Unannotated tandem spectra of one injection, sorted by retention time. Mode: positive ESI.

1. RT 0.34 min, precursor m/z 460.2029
```
165.0547 100.00%
136.0755 83.50%
182.0817 82.71%
123.0432 16.19%
113.0218 10.67%
147.0447 9.95%
119.0494 7.50%
166.0576 7.12%
183.0825 5.44%
137.0758 5.23%
```

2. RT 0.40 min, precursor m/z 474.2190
```
132.1013 100.00%
86.0970 37.04%
133.1074 12.76%
87.0981 7.11%
182.0815 6.44%
163.0768 5.03%
```

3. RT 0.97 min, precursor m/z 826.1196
```
622.0294 100.00%
188.0706 25.56%
623.0311 15.41%
205.0974 15.22%
```

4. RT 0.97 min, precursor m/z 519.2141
```
188.0705 100.00%
205.0970 24.02%
189.0758 21.72%
146.0606 11.15%
159.0907 6.97%
```

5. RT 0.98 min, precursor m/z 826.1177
```
622.0284 100.00%
188.0704 27.03%
623.0310 16.49%
205.0966 15.44%
```

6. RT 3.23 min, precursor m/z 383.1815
```
164.0704 100.00%
136.0754 27.56%
182.0807 25.49%
165.0732 9.27%
110.0597 6.89%
126.0536 4.06%
```

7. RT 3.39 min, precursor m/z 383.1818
```
164.0705 100.00%
182.0813 28.22%
136.0752 28.05%
165.0735 9.45%
271.1089 8.28%
110.0605 6.35%
```

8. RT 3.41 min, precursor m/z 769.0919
```
365.0325 100.00%
444.9900 44.34%
366.0382 21.92%
182.0822 15.94%
347.0236 6.92%
445.9928 6.61%
335.0187 5.13%
367.0338 4.73%
363.0135 4.46%
```

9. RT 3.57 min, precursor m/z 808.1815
```
479.1366 100.00%
333.0598 37.33%
363.0599 16.50%
414.0782 13.49%
480.1429 11.15%
219.0175 10.91%
133.0490 9.05%
347.0935 8.59%
449.0357 6.59%
115.0392 6.10%
513.1118 5.40%
245.0343 5.12%
495.1056 4.82%
334.0595 4.68%
```

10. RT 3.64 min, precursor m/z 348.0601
```
333.0605 100.00%
318.0378 66.31%
334.0633 17.70%
237.0286 14.07%
319.0410 13.38%
219.0146 10.58%
158.9975 9.05%
201.0067 9.02%
98.9751 8.93%
161.0135 6.19%
116.9868 5.91%
143.0002 5.80%
177.0050 4.92%
189.0055 4.36%
```

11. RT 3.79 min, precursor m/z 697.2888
```
147.0440 100.00%
215.0154 51.32%
169.0259 39.21%
361.0531 34.74%
148.0484 11.82%
233.1182 8.22%
205.1239 6.40%
215.1058 6.00%
173.0954 5.10%
187.1123 5.00%
362.0571 4.97%
251.1262 4.49%
```

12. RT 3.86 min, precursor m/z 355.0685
```
347.0766 100.00%
332.0535 84.52%
237.0276 17.75%
348.0798 16.39%
219.0188 14.65%
333.0574 13.17%
98.9769 12.90%
201.0088 12.33%
147.0448 11.27%
158.9982 10.40%
116.9871 9.83%
177.0089 8.92%
331.0445 7.62%
119.0487 6.12%
170.9947 5.85%
317.0315 5.58%
289.0406 5.12%
161.0085 5.03%
```

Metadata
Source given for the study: food metagenome
Acquired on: maXis
Extract: ethanol-water (19:1)
Method: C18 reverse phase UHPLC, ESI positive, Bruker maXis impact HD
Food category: food_source_plant
Material: Spinach_raw
Setting: solid material, frozen
Project: GFOP - Food - Beverage - Data set 1
Tags: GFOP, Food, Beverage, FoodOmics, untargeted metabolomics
